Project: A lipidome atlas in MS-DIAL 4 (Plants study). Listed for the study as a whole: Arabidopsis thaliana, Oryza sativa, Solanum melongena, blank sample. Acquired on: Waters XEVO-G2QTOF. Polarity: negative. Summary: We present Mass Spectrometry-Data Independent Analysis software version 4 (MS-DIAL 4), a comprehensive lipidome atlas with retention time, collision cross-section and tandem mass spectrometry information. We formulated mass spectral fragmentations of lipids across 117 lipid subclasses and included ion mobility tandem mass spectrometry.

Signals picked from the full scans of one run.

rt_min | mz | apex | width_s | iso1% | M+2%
9.15 | 187.940 | 4.0e2 | 2 | - | -
9.15 | 146.964 | 3.8e2 | 5 | - | -
9.15 | 130.992 | 2.5e2 | 2 | - | -
9.15 | 185.914 | 2.4e2 | 3 | - | -
9.15 | 112.999 | 2.4e2 | 1 | - | -
9.16 | 693.457 | 4.8e2 | 7 | - | -
9.16 | 197.810 | 3.8e2 | 2 | - | -
9.16 | 125.034 | 2.9e2 | 4 | - | -
9.16 | 243.952 | 2.7e2 | 2 | - | -
9.17 | 255.823 | 4.1e2 | 3 | - | -
9.17 | 226.900 | 3.2e2 | 5 | - | -
9.17 | 144.921 | 4.4e2 | 3 | - | -
9.17 | 195.809 | 3.8e2 | 2 | - | -
9.18 | 144.884 | 3.8e2 | 4 | - | -
9.18 | 671.471 | 3.3e2 | 5 | 49 | -
9.18 | 938.532 | 2.4e2 | 2 | - | -
9.18 | 231.932 | 5.9e2 | 4 | - | -
9.18 | 159.980 | 6.2e2 | 2 | - | -
9.19 | 134.036 | 5.2e2 | 3 | - | -
9.19 | 257.818 | 4.5e2 | 3 | - | -
9.19 | 127.051 | 3.9e2 | 3 | - | -
9.19 | 243.953 | 2.7e2 | 2 | - | -
9.20 | 150.064 | 2.5e2 | 2 | - | -
9.20 | 245.947 | 3.2e2 | 6 | - | -
9.20 | 137.035 | 2.6e2 | 3 | - | -
9.20 | 219.846 | 4.7e2 | 3 | - | -
9.20 | 137.006 | 2.4e2 | 2 | - | -
9.21 | 221.842 | 4.8e2 | 2 | - | -
9.22 | 123.054 | 6.6e2 | 1 | - | -
9.22 | 112.985 | 2.6e2 | 3 | - | -
9.22 | 130.041 | 2.8e2 | 3 | - | -
9.22 | 322.715 | 2.6e2 | 4 | - | -
9.23 | 144.880 | 5.8e2 | 5 | - | -
9.23 | 120.056 | 2.5e2 | 7 | - | -
9.23 | 150.067 | 3.8e2 | 5 | - | -
9.23 | 106.039 | 3.5e2 | 3 | - | -
9.23 | 231.937 | 3.1e2 | 2 | - | -
9.24 | 159.977 | 4.9e2 | 5 | - | -
9.24 | 146.968 | 3.1e2 | 2 | - | -
9.24 | 187.944 | 2.8e2 | 4 | - | -
9.24 | 245.950 | 3.0e2 | 3 | - | -
9.25 | 110.037 | 5.2e2 | 1 | - | -
9.25 | 112.999 | 2.6e2 | 3 | - | -
9.26 | 112.985 | 3.4e2 | 2 | - | -
9.26 | 122.035 | 2.5e2 | 3 | - | -
9.26 | 377.275 | 2.3e2 | 3 | - | -
9.26 | 148.053 | 2.5e2 | 3 | - | -
9.27 | 101.933 | 3.8e2 | 10 | - | -
9.27 | 125.036 | 3.6e2 | 6 | - | -
9.27 | 187.940 | 3.5e2 | 2 | - | -
9.28 | 181.939 | 3.7e2 | 1 | - | -
9.28 | 144.924 | 4.2e2 | 4 | - | -
9.29 | 231.933 | 4.4e2 | 5 | - | -
9.29 | 195.809 | 2.5e2 | 4 | - | -
9.29 | 136.053 | 4.0e2 | 4 | - | -
9.29 | 695.461 | 3.2e2 | 2 | - | -
9.30 | 257.820 | 4.1e2 | 2 | - | -
9.30 | 245.946 | 2.9e2 | 3 | - | -
9.30 | 106.040 | 5.6e2 | 2 | - | -
9.31 | 255.822 | 4.6e2 | 4 | - | -
9.31 | 123.058 | 4.2e2 | 3 | - | -
9.31 | 937.544 | 3.3e2 | 4 | - | -
9.31 | 148.049 | 4.7e2 | 1 | - | -
9.31 | 161.894 | 2.4e2 | 2 | - | -
9.31 | 156.981 | 2.5e2 | 2 | - | -
9.32 | 142.883 | 5.0e2 | 4 | - | -
9.32 | 158.894 | 2.7e2 | 3 | - | -
9.33 | 671.469 | 4.3e2 | 6 | - | -
9.33 | 197.811 | 3.8e2 | 4 | - | -
9.33 | 162.895 | 2.9e2 | 5 | - | -
9.33 | 693.449 | 5.1e2 | 3 | - | -
9.34 | 159.977 | 3.5e2 | 3 | - | -
9.34 | 320.715 | 2.7e2 | 2 | - | -
9.34 | 133.043 | 2.5e2 | 2 | - | -
9.34 | 669.462 | 2.7e2 | 4 | 61 | -
9.34 | 697.469 | 2.3e2 | 3 | - | -
9.34 | 102.934 | 3.2e2 | 2 | - | -
9.34 | 951.503 | 3.1e2 | 5 | - | -
9.34 | 357.887 | 2.5e2 | 2 | - | -
9.35 | 197.808 | 4.5e2 | 2 | - | -
9.35 | 110.042 | 2.8e2 | 3 | - | -
9.36 | 201.960 | 3.2e2 | 4 | - | -
9.36 | 671.474 | 2.3e2 | 2 | - | -
9.37 | 159.979 | 5.3e2 | 4 | - | -
9.37 | 107.024 | 2.7e2 | 2 | - | -
9.37 | 231.930 | 4.2e2 | 4 | - | -
9.37 | 219.845 | 3.5e2 | 2 | - | -
9.37 | 224.900 | 2.8e2 | 5 | - | -
9.37 | 257.816 | 2.7e2 | 2 | - | -
9.37 | 162.891 | 2.4e2 | 8 | - | -
9.38 | 127.050 | 4.7e2 | 4 | - | -
9.38 | 148.054 | 3.4e2 | 2 | - | -
9.39 | 195.806 | 4.1e2 | 3 | - | -
9.39 | 226.901 | 3.4e2 | 3 | - | -
9.39 | 121.041 | 3.0e2 | 2 | - | -
9.39 | 245.946 | 2.9e2 | 3 | - | -
9.39 | 113.000 | 2.6e2 | 1 | - | -
9.39 | 134.034 | 4.5e2 | 2 | - | -
9.39 | 144.883 | 3.5e2 | 4 | - | -
9.39 | 122.035 | 2.6e2 | 8 | - | -
9.40 | 159.975 | 4.7e2 | 4 | - | -
9.40 | 695.460 | 3.4e2 | 2 | - | -
9.40 | 187.944 | 3.7e2 | 2 | - | -
9.41 | 255.825 | 4.4e2 | 4 | - | -
9.41 | 134.037 | 3.6e2 | 2 | - | -
9.41 | 110.045 | 2.6e2 | 2 | - | -
9.42 | 139.049 | 3.2e2 | 3 | - | -
9.42 | 102.931 | 2.8e2 | 1 | - | -
9.42 | 322.717 | 2.8e2 | 3 | - | -
9.42 | 671.469 | 5.7e2 | 2 | - | -
9.42 | 245.948 | 4.5e2 | 3 | - | -
9.43 | 219.846 | 4.5e2 | 2 | - | -
9.43 | 144.880 | 3.3e2 | 4 | - | -
9.43 | 257.820 | 3.2e2 | 4 | - | -
9.43 | 101.932 | 3.2e2 | 2 | - | -
9.44 | 116.929 | 2.8e2 | 2 | - | -
9.44 | 693.452 | 5.4e2 | 3 | - | -
9.44 | 136.050 | 4.8e2 | 6 | - | -
9.44 | 937.529 | 3.0e2 | 5 | - | -
9.45 | 110.037 | 4.4e2 | 3 | - | -
9.45 | 187.943 | 3.4e2 | 2 | - | -
9.45 | 150.064 | 3.1e2 | 2 | - | -
9.45 | 123.056 | 4.7e2 | 4 | - | -
9.46 | 938.540 | 2.6e2 | 1 | - | -
9.46 | 139.008 | 2.8e2 | 2 | - | -
9.47 | 146.881 | 2.6e2 | 2 | - | -
9.47 | 221.842 | 3.7e2 | 3 | - | -
9.47 | 231.934 | 4.7e2 | 1 | - | -
9.47 | 224.901 | 2.5e2 | 2 | - | -
9.48 | 226.897 | 3.0e2 | 5 | - | -
9.48 | 162.894 | 2.7e2 | 2 | - | -
9.48 | 216.935 | 2.6e2 | 3 | - | -
9.49 | 123.059 | 3.6e2 | 3 | - | -
9.49 | 243.951 | 2.5e2 | 1 | - | -
9.49 | 322.715 | 2.3e2 | 2 | - | -
9.49 | 125.035 | 5.3e2 | 2 | - | -
9.49 | 187.941 | 4.4e2 | 2 | - | -
9.49 | 185.911 | 2.7e2 | 2 | - | -
9.50 | 144.882 | 4.8e2 | 6 | - | -
9.50 | 146.964 | 3.2e2 | 8 | - | -
9.50 | 106.038 | 2.8e2 | 2 | - | -
9.51 | 150.069 | 3.0e2 | 2 | - | -
9.51 | 121.039 | 2.3e2 | 2 | - | -
9.52 | 695.469 | 4.9e2 | 13 | - | -
9.52 | 134.035 | 3.9e2 | 3 | - | -
9.53 | 245.946 | 2.9e2 | 2 | - | -
9.53 | 148.053 | 2.8e2 | 2 | - | -
9.53 | 120.056 | 2.7e2 | 2 | - | -
9.53 | 122.035 | 4.3e2 | 2 | - | -
9.53 | 112.995 | 3.9e2 | 1 | - | -
9.53 | 357.882 | 3.1e2 | 3 | - | -
9.54 | 101.931 | 4.4e2 | 1 | - | -
9.54 | 127.049 | 5.1e2 | 2 | - | -
9.54 | 159.979 | 4.7e2 | 4 | - | -
9.54 | 219.844 | 4.1e2 | 6 | - | -
9.55 | 695.480 | 3.0e2 | 2 | - | -
9.55 | 226.899 | 3.6e2 | 2 | - | -
9.55 | 951.508 | 2.5e2 | 2 | - | -
9.56 | 137.035 | 2.8e2 | 2 | - | -
9.56 | 150.065 | 2.6e2 | 1 | - | -
9.56 | 231.931 | 4.0e2 | 4 | - | -
9.56 | 136.051 | 3.9e2 | 4 | - | -
9.56 | 107.024 | 3.0e2 | 3 | - | -
9.56 | 101.935 | 2.8e2 | 8 | - | -
9.57 | 110.037 | 2.6e2 | 2 | - | -
9.57 | 144.880 | 6.6e2 | 3 | - | -
9.57 | 187.943 | 3.9e2 | 9 | - | -
9.57 | 146.964 | 3.0e2 | 2 | - | -
9.58 | 204.946 | 2.9e2 | 2 | - | -
9.58 | 121.039 | 2.8e2 | 6 | - | -
9.58 | 139.051 | 2.4e2 | 2 | - | -
9.59 | 138.017 | 2.9e2 | 2 | - | -
9.60 | 146.967 | 2.8e2 | 2 | - | -
9.60 | 134.035 | 4.5e2 | 2 | - | -
9.60 | 148.050 | 3.6e2 | 3 | - | -
9.60 | 112.982 | 2.6e2 | 1 | - | -
9.61 | 130.041 | 2.9e2 | 4 | - | -
9.61 | 197.810 | 2.8e2 | 6 | - | -
9.61 | 195.809 | 3.0e2 | 3 | - | -
9.62 | 320.715 | 2.6e2 | 5 | - | -
9.62 | 669.444 | 3.7e2 | 5 | - | -
9.62 | 162.891 | 2.8e2 | 2 | - | -
9.62 | 146.969 | 2.3e2 | 2 | - | -
9.63 | 243.955 | 2.8e2 | 4 | - | -
9.63 | 1023.851 | 2.6e2 | 3 | - | -
9.63 | 669.459 | 2.9e2 | 2 | - | -
9.63 | 224.901 | 2.7e2 | 3 | - | -
9.63 | 112.998 | 2.7e2 | 5 | - | -
9.63 | 148.053 | 2.3e2 | 2 | - | -
9.64 | 142.882 | 4.6e2 | 7 | - | -
9.64 | 322.715 | 2.7e2 | 2 | - | -
9.64 | 231.932 | 5.6e2 | 3 | - | -
9.64 | 101.930 | 2.8e2 | 2 | - | -
9.64 | 159.893 | 2.5e2 | 2 | - | -
9.65 | 245.946 | 3.1e2 | 3 | - | -
9.65 | 359.876 | 3.0e2 | 3 | - | -
9.66 | 159.975 | 4.5e2 | 9 | - | -
9.66 | 257.819 | 2.7e2 | 1 | - | -
9.66 | 485.282 | 2.7e2 | 2 | - | -
9.66 | 951.516 | 2.4e2 | 2 | - | -
9.66 | 150.066 | 3.1e2 | 1 | - | -
9.67 | 938.540 | 5.2e2 | 2 | 48 | -
9.67 | 951.532 | 3.3e2 | 2 | - | -
9.67 | 110.046 | 2.6e2 | 2 | - | -
9.68 | 669.448 | 3.3e2 | 2 | - | -
9.68 | 129.019 | 2.3e2 | 3 | - | -
9.68 | 137.035 | 3.8e2 | 2 | - | -
9.68 | 101.932 | 2.6e2 | 2 | - | -
9.68 | 144.884 | 3.4e2 | 2 | - | -
9.68 | 107.023 | 2.4e2 | 4 | - | -
9.69 | 255.823 | 4.1e2 | 1 | - | -
9.69 | 137.030 | 2.3e2 | 3 | - | -
9.70 | 187.941 | 4.5e2 | 3 | - | -
9.70 | 110.038 | 4.1e2 | 3 | - | -
9.71 | 243.953 | 2.9e2 | 2 | - | -
9.72 | 127.052 | 2.7e2 | 4 | - | -
9.72 | 226.900 | 2.4e2 | 2 | - | -
9.73 | 101.931 | 4.0e2 | 2 | - | -
9.73 | 694.461 | 3.1e2 | 2 | - | -
9.73 | 188.888 | 2.5e2 | 1 | - | -
9.73 | 148.050 | 3.6e2 | 4 | - | -
9.73 | 160.893 | 2.6e2 | 2 | - | -
9.74 | 695.464 | 4.1e2 | 4 | - | -
9.74 | 144.924 | 3.0e2 | 5 | - | -
9.74 | 669.450 | 2.9e2 | 3 | - | -
9.74 | 102.932 | 3.5e2 | 6 | - | -
9.74 | 130.990 | 3.1e2 | 2 | - | -
9.74 | 221.844 | 2.7e2 | 4 | - | -
9.75 | 693.464 | 4.8e2 | 3 | - | -
9.75 | 231.934 | 4.1e2 | 13 | - | -
9.75 | 696.467 | 2.6e2 | 3 | - | -
9.76 | 144.920 | 3.3e2 | 2 | - | -
9.76 | 125.035 | 2.8e2 | 7 | - | -
9.76 | 197.807 | 4.6e2 | 3 | - | -
9.76 | 164.046 | 4.0e2 | 2 | - | -
9.76 | 670.447 | 2.6e2 | 3 | - | -
9.77 | 159.978 | 5.9e2 | 5 | - | -
9.77 | 113.000 | 3.9e2 | 3 | - | -
9.77 | 951.507 | 3.9e2 | 4 | - | -
9.77 | 110.035 | 3.3e2 | 4 | - | -
9.78 | 123.056 | 4.7e2 | 3 | - | -
9.78 | 144.881 | 4.3e2 | 3 | - | -
9.78 | 257.819 | 2.6e2 | 5 | - | -
9.78 | 156.896 | 2.4e2 | 2 | - | -
9.79 | 106.041 | 4.7e2 | 6 | - | -
9.79 | 160.972 | 2.6e2 | 4 | - | -
9.80 | 142.884 | 4.9e2 | 6 | - | -
9.80 | 485.281 | 3.9e2 | 2 | - | -
9.80 | 224.897 | 2.8e2 | 3 | - | -
9.80 | 243.956 | 4.1e2 | 5 | - | -
9.80 | 693.449 | 3.6e2 | 3 | - | -
9.80 | 669.445 | 2.7e2 | 2 | - | -
9.81 | 671.463 | 3.8e2 | 5 | - | -
9.81 | 127.053 | 3.1e2 | 2 | - | -
9.81 | 255.821 | 4.0e2 | 6 | - | -
9.81 | 134.035 | 3.5e2 | 5 | - | -
9.82 | 112.998 | 4.8e2 | 2 | - | -
9.82 | 1003.850 | 2.9e2 | 2 | - | -
9.82 | 219.846 | 3.2e2 | 8 | - | -
9.82 | 110.038 | 2.6e2 | 1 | - | -
9.83 | 696.479 | 2.4e2 | 2 | - | -
9.84 | 146.965 | 4.5e2 | 3 | - | -
9.84 | 182.840 | 2.5e2 | 2 | - | -
9.84 | 357.886 | 2.9e2 | 3 | - | -
9.85 | 140.047 | 2.5e2 | 3 | - | -
9.85 | 693.459 | 3.3e2 | 5 | - | -
9.85 | 245.948 | 3.3e2 | 4 | - | -
9.85 | 107.025 | 2.9e2 | 2 | - | -
9.85 | 130.994 | 2.7e2 | 2 | - | -
9.85 | 195.812 | 2.4e2 | 3 | - | -
9.85 | 102.933 | 2.4e2 | 6 | - | -
9.86 | 136.051 | 3.1e2 | 2 | - | -
9.86 | 144.926 | 3.0e2 | 4 | - | -
9.86 | 137.034 | 4.8e2 | 1 | - | -
9.87 | 162.894 | 3.4e2 | 1 | - | -
9.87 | 142.882 | 3.2e2 | 3 | - | -
9.87 | 322.718 | 2.4e2 | 3 | - | -
9.88 | 144.883 | 3.6e2 | 5 | - | -
9.88 | 136.047 | 2.8e2 | 1 | - | -
9.89 | 124.051 | 5.0e2 | 2 | - | -
9.89 | 937.533 | 5.0e2 | 1 | - | -
9.89 | 671.466 | 4.0e2 | 5 | - | -
9.89 | 221.843 | 3.3e2 | 3 | - | -
9.89 | 150.068 | 3.2e2 | 3 | - | -
9.89 | 125.034 | 3.7e2 | 2 | - | -
9.89 | 219.844 | 3.5e2 | 2 | - | -
9.89 | 257.823 | 3.0e2 | 4 | - | -
9.89 | 133.040 | 2.5e2 | 1 | - | -
9.90 | 144.921 | 3.8e2 | 4 | - | -
9.91 | 695.461 | 2.8e2 | 2 | - | -
9.91 | 110.037 | 3.1e2 | 5 | - | -
9.91 | 113.036 | 2.6e2 | 1 | - | -
9.91 | 180.862 | 2.5e2 | 2 | - | -
9.92 | 112.996 | 4.6e2 | 2 | - | -
9.92 | 146.968 | 3.7e2 | 3 | - | -
9.93 | 101.934 | 4.4e2 | 1 | - | -
9.93 | 257.818 | 4.5e2 | 2 | - | -
9.93 | 197.809 | 4.3e2 | 3 | - | -
9.93 | 226.897 | 4.3e2 | 1 | - | -
9.93 | 669.458 | 3.7e2 | 4 | - | -
9.93 | 243.952 | 3.5e2 | 2 | - | -
9.94 | 195.814 | 3.4e2 | 2 | - | -
9.94 | 120.057 | 2.8e2 | 5 | - | -
9.94 | 148.051 | 2.7e2 | 4 | - | -
9.94 | 221.841 | 2.6e2 | 2 | - | -
9.94 | 691.436 | 2.4e2 | 3 | - | -
9.95 | 187.944 | 4.7e2 | 3 | - | -
9.95 | 1051.882 | 3.9e2 | 1 | - | -
9.95 | 231.930 | 3.4e2 | 4 | - | -
9.95 | 127.054 | 3.0e2 | 2 | - | -
9.96 | 139.006 | 2.9e2 | 4 | - | -
9.96 | 130.043 | 2.9e2 | 3 | - | -
9.97 | 146.880 | 2.4e2 | 4 | - | -
9.97 | 144.886 | 3.6e2 | 4 | - | -
9.97 | 150.068 | 2.8e2 | 3 | - | -
9.98 | 1051.890 | 3.0e2 | 2 | - | -
9.98 | 156.977 | 2.6e2 | 2 | - | -
9.98 | 243.899 | 2.4e2 | 3 | - | -
9.98 | 134.036 | 3.2e2 | 5 | - | -
9.98 | 245.947 | 2.5e2 | 2 | - | -
9.98 | 219.846 | 3.0e2 | 2 | - | -
9.99 | 231.934 | 4.7e2 | 7 | - | -
9.99 | 110.039 | 4.3e2 | 1 | - | -
9.99 | 255.823 | 2.5e2 | 2 | - | -
9.99 | 320.716 | 3.4e2 | 2 | - | -
9.99 | 221.845 | 2.4e2 | 4 | - | -
10.00 | 121.040 | 3.7e2 | 2 | - | -
10.01 | 204.938 | 2.7e2 | 2 | - | -
10.01 | 201.957 | 4.6e2 | 2 | - | -
10.01 | 107.025 | 3.1e2 | 1 | - | -
10.01 | 122.034 | 2.5e2 | 2 | - | -
10.02 | 136.052 | 4.2e2 | 3 | - | -
10.02 | 243.952 | 2.5e2 | 3 | - | -
10.03 | 113.001 | 2.9e2 | 2 | - | -
10.03 | 245.943 | 2.6e2 | 3 | - | -
10.03 | 197.812 | 2.8e2 | 3 | - | -
10.03 | 377.279 | 2.7e2 | 2 | - | -
10.03 | 116.929 | 2.5e2 | 1 | - | -
10.04 | 377.274 | 4.0e2 | 1 | - | -
10.04 | 669.449 | 3.1e2 | 2 | - | -
10.04 | 122.038 | 2.6e2 | 2 | - | -
10.05 | 695.478 | 3.5e2 | 3 | - | -
10.05 | 1052.896 | 2.9e2 | 1 | - | -
10.05 | 226.903 | 3.6e2 | 1 | - | -
10.06 | 144.882 | 5.0e2 | 5 | - | -
10.06 | 671.470 | 3.6e2 | 4 | - | -
10.06 | 110.035 | 2.8e2 | 8 | - | -
10.07 | 124.053 | 5.4e2 | 5 | - | -
10.07 | 110.043 | 3.6e2 | 3 | - | -
10.07 | 693.453 | 3.5e2 | 9 | - | -
10.07 | 127.052 | 2.6e2 | 11 | - | -
10.07 | 142.883 | 3.5e2 | 10 | - | -
10.07 | 137.007 | 2.5e2 | 3 | - | -
10.08 | 158.892 | 2.6e2 | 3 | - | -
10.08 | 951.515 | 2.4e2 | 2 | - | -
10.08 | 937.524 | 4.1e2 | 3 | - | -
10.09 | 257.822 | 5.4e2 | 3 | - | -
10.09 | 377.274 | 4.6e2 | 1 | - | -
10.09 | 694.457 | 3.2e2 | 2 | - | -
10.09 | 139.006 | 2.9e2 | 2 | - | -
10.09 | 106.041 | 4.6e2 | 5 | - | -
10.09 | 190.883 | 3.6e2 | 1 | - | -
10.10 | 156.896 | 2.6e2 | 3 | - | -
10.10 | 159.980 | 4.7e2 | 3 | - | -
10.11 | 201.960 | 2.4e2 | 2 | - | -
10.11 | 159.976 | 7.0e2 | 2 | - | -
10.11 | 163.063 | 2.5e2 | 2 | - | -
10.12 | 127.056 | 2.5e2 | 2 | - | -
10.12 | 182.836 | 2.5e2 | 2 | - | -
10.13 | 245.947 | 4.4e2 | 2 | - | -
10.13 | 142.880 | 2.9e2 | 3 | - | -
10.14 | 124.051 | 4.5e2 | 2 | - | -
10.14 | 137.005 | 4.3e2 | 1 | - | -
10.14 | 695.478 | 3.4e2 | 3 | - | -
10.14 | 125.033 | 3.4e2 | 4 | - | -
10.14 | 120.055 | 2.9e2 | 3 | - | -
10.14 | 162.892 | 2.6e2 | 4 | - | -
10.15 | 187.943 | 5.9e2 | 2 | - | -
10.15 | 137.033 | 3.6e2 | 3 | - | -
10.15 | 195.813 | 2.7e2 | 4 | - | -
10.15 | 102.935 | 2.3e2 | 6 | - | -
10.16 | 197.808 | 3.8e2 | 6 | - | -
10.16 | 399.924 | 3.0e2 | 2 | - | -
10.16 | 139.054 | 3.8e2 | 2 | - | -
10.16 | 669.445 | 3.4e2 | 2 | - | -
10.17 | 951.523 | 2.9e2 | 2 | - | -
10.17 | 102.930 | 2.9e2 | 2 | - | -
10.17 | 693.447 | 2.8e2 | 4 | - | -
10.18 | 162.897 | 3.5e2 | 2 | - | -
10.18 | 101.937 | 2.8e2 | 2 | - | -
10.18 | 696.467 | 2.4e2 | 4 | - | -
10.18 | 257.820 | 4.2e2 | 1 | - | -
10.18 | 146.967 | 4.0e2 | 10 | - | -
10.18 | 1051.902 | 2.3e2 | 1 | - | -
10.18 | 148.053 | 4.3e2 | 2 | - | -
10.18 | 159.895 | 2.9e2 | 3 | - | -
10.18 | 377.270 | 2.7e2 | 2 | - | -
10.19 | 124.053 | 5.7e2 | 10 | - | -
10.19 | 123.057 | 3.8e2 | 4 | - | -
10.21 | 150.067 | 3.9e2 | 5 | - | -
